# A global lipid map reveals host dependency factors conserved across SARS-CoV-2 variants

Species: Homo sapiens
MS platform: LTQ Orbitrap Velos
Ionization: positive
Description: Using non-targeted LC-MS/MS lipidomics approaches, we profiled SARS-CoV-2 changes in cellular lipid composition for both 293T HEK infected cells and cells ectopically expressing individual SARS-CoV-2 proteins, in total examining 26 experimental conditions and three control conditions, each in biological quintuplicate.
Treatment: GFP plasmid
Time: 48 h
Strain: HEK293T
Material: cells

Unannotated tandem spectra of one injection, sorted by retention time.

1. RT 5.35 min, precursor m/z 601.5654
m/z (Th) | Height
584.4863 | 100.0
301.3396 | 83.2
583.6752 | 50.9
543.3175 | 16.2
519.1574 | 15.0
542.2873 | 13.8
416.5014 | 10.5
569.4692 | 10.1
541.3947 | 9.7
486.3369 | 8.2
579.2172 | 8.2
544.2339 | 7.8
557.4799 | 7.6
555.4152 | 7.1
357.8584 | 6.9
257.2322 | 6.8
439.0403 | 6.6
571.4849 | 6.4
409.8927 | 5.9
483.1233 | 5.6
485.5199 | 5.5
487.2283 | 5.5

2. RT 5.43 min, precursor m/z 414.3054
m/z (Th) | Height
378.2571 | 100.0
91.0546 | 73.7
288.2129 | 53.6
322.1718 | 45.0
289.7452 | 22.4
352.2299 | 22.2
304.1200 | 21.2
130.0063 | 14.8
123.0090 | 13.8
144.1819 | 13.3
104.9554 | 12.8
148.1134 | 12.0

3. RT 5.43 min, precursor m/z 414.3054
m/z (Th) | Height
397.3429 | 100.0
88.1136 | 89.6
378.4145 | 49.0
327.2704 | 32.1
295.2192 | 24.7
396.4152 | 14.1
322.3090 | 7.0
395.3722 | 6.2
279.1631 | 4.7
134.1797 | 4.1

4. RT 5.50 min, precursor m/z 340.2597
m/z (Th) | Height
340.2592 | 100.0
302.2852 | 32.2
303.2886 | 13.0
91.0545 | 5.1
248.1960 | 4.3
210.2223 | 2.8
142.9390 | 2.7
304.2919 | 2.4
212.2380 | 1.4
247.2026 | 1.4

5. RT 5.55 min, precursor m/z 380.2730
m/z (Th) | Height
344.3103 | 100.0
288.2174 | 58.4
245.1380 | 46.5
363.3829 | 30.8
362.3369 | 13.1
91.0773 | 6.3
254.2669 | 5.6
209.2383 | 5.5
345.1465 | 5.0
136.1389 | 5.0

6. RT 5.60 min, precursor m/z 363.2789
m/z (Th) | Height
266.2493 | 100.0
302.2261 | 47.3
363.2766 | 12.2
327.3022 | 7.9

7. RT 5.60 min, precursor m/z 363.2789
m/z (Th) | Height
302.1884 | 100.0
327.2943 | 38.8
266.2431 | 20.5

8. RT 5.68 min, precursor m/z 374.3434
m/z (Th) | Height
282.3197 | 100.0
338.3518 | 20.5
246.1969 | 15.2
336.3324 | 14.3
248.2427 | 12.4
91.0899 | 8.7
356.4178 | 5.7
337.3639 | 5.4
333.0898 | 5.3

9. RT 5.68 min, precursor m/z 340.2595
m/z (Th) | Height
340.2598 | 100.0
302.2858 | 17.3
248.1964 | 5.8
91.0546 | 5.6
303.2891 | 5.6
142.9393 | 3.0
210.2226 | 2.3
212.2386 | 1.9
247.2029 | 1.6
304.2919 | 1.3
246.1991 | 0.7

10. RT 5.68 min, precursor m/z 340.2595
m/z (Th) | Height
302.3433 | 100.0
303.3752 | 49.3
248.2865 | 10.4
322.3453 | 4.5

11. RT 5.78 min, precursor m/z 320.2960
m/z (Th) | Height
212.2429 | 100.0
228.2499 | 69.5
91.0990 | 11.0

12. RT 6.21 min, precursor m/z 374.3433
m/z (Th) | Height
282.2708 | 100.0
338.3034 | 10.8
248.1950 | 10.7
246.1861 | 10.2
336.3183 | 8.5
91.0932 | 8.1
337.2487 | 5.1

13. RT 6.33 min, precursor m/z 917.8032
m/z (Th) | Height
304.2508 | 100.0
305.2938 | 64.8
647.1039 | 25.4
899.4896 | 17.2
688.8250 | 15.8
306.3419 | 11.4
864.3798 | 10.7
900.7371 | 10.5
835.2877 | 8.4
669.0907 | 8.4
875.4669 | 7.2
708.0902 | 7.1
759.4942 | 6.4
832.6301 | 6.1
679.4373 | 5.8
873.6843 | 5.2
882.4622 | 4.9
587.5779 | 4.6
439.3668 | 4.6
901.6003 | 4.4
857.3564 | 4.2

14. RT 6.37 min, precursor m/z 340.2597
m/z (Th) | Height
340.2595 | 100.0
91.0545 | 15.9
248.1962 | 11.5
212.2381 | 5.0
127.0127 | 3.0
247.2028 | 2.4
92.0577 | 1.3
246.1995 | 1.1
213.2416 | 0.7

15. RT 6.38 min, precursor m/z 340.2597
m/z (Th) | Height
248.2532 | 100.0
127.0395 | 29.4
322.1561 | 29.0
247.2225 | 28.2
246.2782 | 13.1
240.2505 | 6.5
253.1652 | 5.0
298.3618 | 4.6
190.1151 | 4.2
92.1236 | 4.2

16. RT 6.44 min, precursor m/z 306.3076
m/z (Th) | Height
213.2720 | 100.0
212.2371 | 49.9
91.0215 | 20.3
92.0469 | 9.8
214.2464 | 4.0

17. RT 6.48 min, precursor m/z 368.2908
m/z (Th) | Height
368.2914 | 100.0
330.3171 | 17.2
331.3206 | 9.9
91.0547 | 4.4
276.2280 | 4.0
238.2545 | 2.3
275.2351 | 1.7
332.3236 | 1.5
239.2574 | 1.0

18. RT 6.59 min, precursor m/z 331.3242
m/z (Th) | Height
270.2713 | 100.0
269.2682 | 47.1
268.2645 | 15.8
238.2542 | 10.0
91.0545 | 6.4

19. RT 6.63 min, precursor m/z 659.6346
m/z (Th) | Height
330.3399 | 100.0
331.4025 | 85.0
329.3203 | 56.0
659.6278 | 22.9
642.6851 | 22.1
641.5457 | 14.7
598.2944 | 10.3
269.3034 | 8.9
476.2301 | 7.4
268.0562 | 6.5
228.2344 | 6.3
577.3338 | 6.2
388.3264 | 6.1
265.3350 | 6.1
517.3830 | 6.0
270.3273 | 5.9
394.4007 | 5.7
449.3578 | 5.5
385.2542 | 4.8
531.3618 | 4.7
220.1129 | 4.0

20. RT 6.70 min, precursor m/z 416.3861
m/z (Th) | Height
380.2737 | 100.0
91.0545 | 83.6
290.2274 | 34.5
288.2109 | 31.9
329.2823 | 23.6
125.0163 | 20.9
324.1906 | 12.7
277.6931 | 11.4
410.2126 | 10.9
115.0877 | 10.0
296.1691 | 10.0
166.0106 | 9.8

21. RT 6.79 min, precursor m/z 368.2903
m/z (Th) | Height
368.2915 | 100.0
330.3174 | 55.2
331.3206 | 33.0
332.3238 | 5.5
91.0547 | 5.4
238.2542 | 4.6
276.2282 | 2.8

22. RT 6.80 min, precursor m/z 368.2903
m/z (Th) | Height
330.3254 | 100.0
331.3055 | 64.3
332.3165 | 10.6

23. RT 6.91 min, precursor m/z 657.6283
m/z (Th) | Height
329.2813 | 100.0
542.4003 | 22.6
640.5036 | 13.2
639.3525 | 8.3
599.3438 | 5.1
575.1770 | 5.1
598.2470 | 4.5
657.6254 | 4.3

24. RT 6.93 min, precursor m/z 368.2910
m/z (Th) | Height
368.2912 | 100.0
330.3171 | 31.7
331.3203 | 20.1
91.0546 | 6.1
276.2278 | 4.0
238.2542 | 3.1
332.3235 | 3.1
275.2344 | 1.9
240.2703 | 1.8
239.2579 | 1.4

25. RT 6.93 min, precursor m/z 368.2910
m/z (Th) | Height
330.3646 | 100.0
331.3655 | 64.7
332.3623 | 11.2

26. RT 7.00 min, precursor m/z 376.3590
m/z (Th) | Height
240.2524 | 100.0
239.2515 | 61.0
136.0700 | 53.6
268.3327 | 51.9
284.2953 | 47.2
90.9989 | 13.5
137.1667 | 6.1
283.2744 | 5.1

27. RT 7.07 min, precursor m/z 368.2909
m/z (Th) | Height
368.2915 | 100.0
330.3173 | 17.2
331.3207 | 11.4
91.0547 | 7.3
276.2281 | 6.0
275.2346 | 3.0
240.2700 | 2.3
238.2542 | 2.2
332.3241 | 1.7
92.0581 | 1.2
142.9393 | 1.1
274.2308 | 1.1
239.2580 | 1.0
241.2730 | 0.9

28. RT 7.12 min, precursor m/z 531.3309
m/z (Th) | Height
485.3442 | 100.0
359.2094 | 44.5
486.3671 | 27.6
473.2222 | 15.8
360.2454 | 9.7
291.3256 | 5.9

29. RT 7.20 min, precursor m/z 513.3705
m/z (Th) | Height
375.3420 | 100.0
455.1570 | 88.6
495.4360 | 14.8
496.3815 | 7.0

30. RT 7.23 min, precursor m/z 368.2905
m/z (Th) | Height
368.2912 | 100.0
91.0546 | 10.3
276.2279 | 8.4
330.3170 | 6.6
331.3205 | 4.9
240.2698 | 4.2
275.2345 | 4.1
274.2310 | 1.9
241.2732 | 1.9
92.0580 | 1.6
238.2539 | 1.2
239.2574 | 0.7
332.3246 | 0.7

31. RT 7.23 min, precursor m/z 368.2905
m/z (Th) | Height
330.3313 | 100.0
331.3404 | 61.6
276.2973 | 34.5
275.2347 | 27.8
241.2253 | 17.9
274.2666 | 13.1
91.1033 | 11.3
332.3412 | 8.7

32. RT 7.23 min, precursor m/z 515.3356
m/z (Th) | Height
295.1742 | 100.0
277.1634 | 19.1
135.0812 | 8.5
184.0743 | 8.3
104.1074 | 4.3

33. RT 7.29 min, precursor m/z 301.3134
m/z (Th) | Height
269.2802 | 100.0
283.2929 | 29.6
270.2585 | 14.8
268.3010 | 8.0
284.3094 | 4.5

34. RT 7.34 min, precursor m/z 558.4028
m/z (Th) | Height
541.4617 | 100.0
295.1700 | 55.8
540.4852 | 19.3
420.3932 | 16.1
457.0912 | 13.4

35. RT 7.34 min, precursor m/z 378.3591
m/z (Th) | Height
323.9978 | 100.0
253.7609 | 77.5
215.1597 | 75.2
136.1135 | 72.3
91.0549 | 71.8
162.0844 | 66.6
257.9300 | 66.3
289.8463 | 65.9
182.1874 | 65.1
240.0869 | 64.8
162.0962 | 56.7

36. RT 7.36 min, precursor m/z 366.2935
m/z (Th) | Height
274.2693 | 100.0
330.3695 | 35.0
91.0515 | 13.1
136.1744 | 4.8

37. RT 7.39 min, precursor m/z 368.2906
m/z (Th) | Height
276.2933 | 100.0
275.2747 | 66.9
274.2010 | 22.0
91.0466 | 21.8
136.1573 | 5.3

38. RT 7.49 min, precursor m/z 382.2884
m/z (Th) | Height
240.2592 | 100.0
256.2712 | 42.3
290.2336 | 41.2
346.2793 | 13.3
276.2456 | 7.4
274.1915 | 7.4
91.0938 | 7.3
364.3447 | 4.4
365.3720 | 4.1

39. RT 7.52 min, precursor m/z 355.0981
m/z (Th) | Height
156.1391 | 100.0
100.0761 | 10.2

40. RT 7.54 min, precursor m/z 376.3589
m/z (Th) | Height
136.0827 | 100.0
91.0953 | 19.2
284.2996 | 18.2
268.3286 | 15.5
240.2424 | 14.5
239.2297 | 12.2
97.1215 | 4.5

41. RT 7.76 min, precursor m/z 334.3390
m/z (Th) | Height
241.2401 | 100.0
240.2679 | 43.6
90.9997 | 14.2
92.0371 | 7.1

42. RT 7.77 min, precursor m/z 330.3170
m/z (Th) | Height
330.3139 | 100.0
269.2685 | 13.5
238.2544 | 10.0
268.2652 | 9.7
239.2622 | 3.3

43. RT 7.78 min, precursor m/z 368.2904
m/z (Th) | Height
127.0130 | 100.0
240.2699 | 63.1
368.2914 | 58.5
125.0159 | 36.1
241.2733 | 18.9
126.0193 | 16.0
91.0547 | 5.4

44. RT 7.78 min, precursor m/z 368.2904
m/z (Th) | Height
241.2741 | 100.0
126.9598 | 60.9
124.9857 | 27.5
125.9863 | 14.7
242.2746 | 10.7
276.2099 | 4.8

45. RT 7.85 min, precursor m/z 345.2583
m/z (Th) | Height
285.2656 | 100.0
172.0952 | 80.8
326.3286 | 6.3
100.0639 | 4.5
116.1105 | 4.5

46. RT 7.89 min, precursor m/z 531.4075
m/z (Th) | Height
184.0743 | 100.0
104.1075 | 43.0
185.0779 | 26.2
105.1107 | 10.5
512.3945 | 9.6
186.0788 | 4.8
531.3997 | 4.1

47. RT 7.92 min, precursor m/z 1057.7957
m/z (Th) | Height
529.4023 | 100.0
184.0744 | 78.3
104.1076 | 55.6
530.4055 | 17.4
511.3918 | 13.8

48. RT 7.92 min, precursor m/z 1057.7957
m/z (Th) | Height
529.7220 | 100.0
632.5704 | 20.8
511.5015 | 15.8
543.5275 | 6.4
528.6412 | 6.1

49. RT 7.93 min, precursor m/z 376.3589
m/z (Th) | Height
284.2787 | 100.0
91.0212 | 24.3
136.1355 | 6.0

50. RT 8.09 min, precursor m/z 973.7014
m/z (Th) | Height
487.3065 | 100.0
346.3179 | 19.1
469.3263 | 16.5
912.5709 | 7.3

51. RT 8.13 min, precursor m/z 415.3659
m/z (Th) | Height
357.3630 | 100.0
397.3825 | 36.7
398.4341 | 25.2
355.3999 | 9.5
119.1324 | 5.3
295.2536 | 4.1

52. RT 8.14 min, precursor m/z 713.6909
m/z (Th) | Height
357.3692 | 100.0
695.5810 | 39.5
655.5059 | 24.6
614.2352 | 11.2
687.1356 | 9.7
677.6670 | 9.3
653.5359 | 8.8
495.8085 | 8.0
540.3702 | 7.8
570.2170 | 7.4
240.0920 | 6.9
633.8244 | 6.6
667.4898 | 6.1
456.7837 | 5.9
398.2582 | 5.6
402.3615 | 5.4
675.5448 | 5.3
531.6890 | 5.3
232.2771 | 5.2
645.3511 | 5.1
509.3571 | 4.8
652.6067 | 4.7

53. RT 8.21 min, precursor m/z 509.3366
m/z (Th) | Height
466.3209 | 100.0
448.3376 | 91.2
491.3553 | 14.9
465.3618 | 4.8
447.3716 | 4.1

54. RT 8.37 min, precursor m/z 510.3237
m/z (Th) | Height
409.1486 | 100.0
466.2429 | 17.0
448.2811 | 16.3
492.4124 | 4.7
449.2627 | 4.5
467.3848 | 4.4

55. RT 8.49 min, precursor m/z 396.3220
m/z (Th) | Height
396.3229 | 100.0
358.3484 | 16.2
359.3517 | 8.7
91.0546 | 6.9
304.2592 | 5.0
268.3012 | 2.6
303.2657 | 2.4
360.3548 | 2.0
266.2856 | 1.8
269.3044 | 1.1
92.0580 | 0.9
267.2897 | 0.8
302.2611 | 0.8

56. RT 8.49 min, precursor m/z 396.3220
m/z (Th) | Height
358.3853 | 100.0
359.3938 | 68.2
360.4261 | 12.0
304.3009 | 8.8
268.3257 | 5.5
303.2776 | 5.0

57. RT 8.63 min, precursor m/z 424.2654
m/z (Th) | Height
301.1824 | 100.0
225.1374 | 37.4
105.0659 | 11.3
329.2129 | 8.6

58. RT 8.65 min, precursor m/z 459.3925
m/z (Th) | Height
369.2334 | 100.0
442.2846 | 67.9
441.3492 | 16.2
367.7049 | 4.8
301.2929 | 4.1
159.0448 | 4.1

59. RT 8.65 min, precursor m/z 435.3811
m/z (Th) | Height
267.1777 | 100.0
400.1468 | 85.8
216.8483 | 65.9
393.2950 | 64.2
205.8251 | 61.9
277.1634 | 61.8
242.8978 | 60.4
319.6772 | 59.9
339.9493 | 59.0
266.0721 | 56.9
137.8882 | 55.9
293.6911 | 54.1

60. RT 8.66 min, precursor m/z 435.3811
m/z (Th) | Height
417.4170 | 100.0
239.2483 | 50.8
381.3002 | 45.0
375.1950 | 42.4
352.3691 | 35.3
416.4867 | 35.2
377.4231 | 32.2
133.1154 | 32.1
353.2553 | 28.5
336.3994 | 21.6
424.4191 | 20.9
310.3841 | 19.7
399.4680 | 17.4
361.3787 | 15.2
323.0571 | 14.8
403.3850 | 14.5
393.2943 | 14.0
177.1687 | 13.5
197.2415 | 13.1
372.4242 | 12.7
285.3193 | 11.3
379.3553 | 10.0

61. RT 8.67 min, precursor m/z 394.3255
m/z (Th) | Height
377.3775 | 100.0
358.4299 | 59.6
302.3006 | 33.3

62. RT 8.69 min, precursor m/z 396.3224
m/z (Th) | Height
358.4276 | 100.0
304.3151 | 59.5
359.3953 | 58.3
303.3003 | 36.2
268.3367 | 32.1
379.4532 | 8.3
91.0538 | 8.2
360.3708 | 7.6
302.2145 | 6.9

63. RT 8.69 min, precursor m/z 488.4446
m/z (Th) | Height
470.3370 | 100.0
369.3880 | 56.1
471.3487 | 25.8
427.3936 | 11.4
367.3007 | 5.2
358.8498 | 4.4
445.4359 | 4.4
400.9787 | 4.2
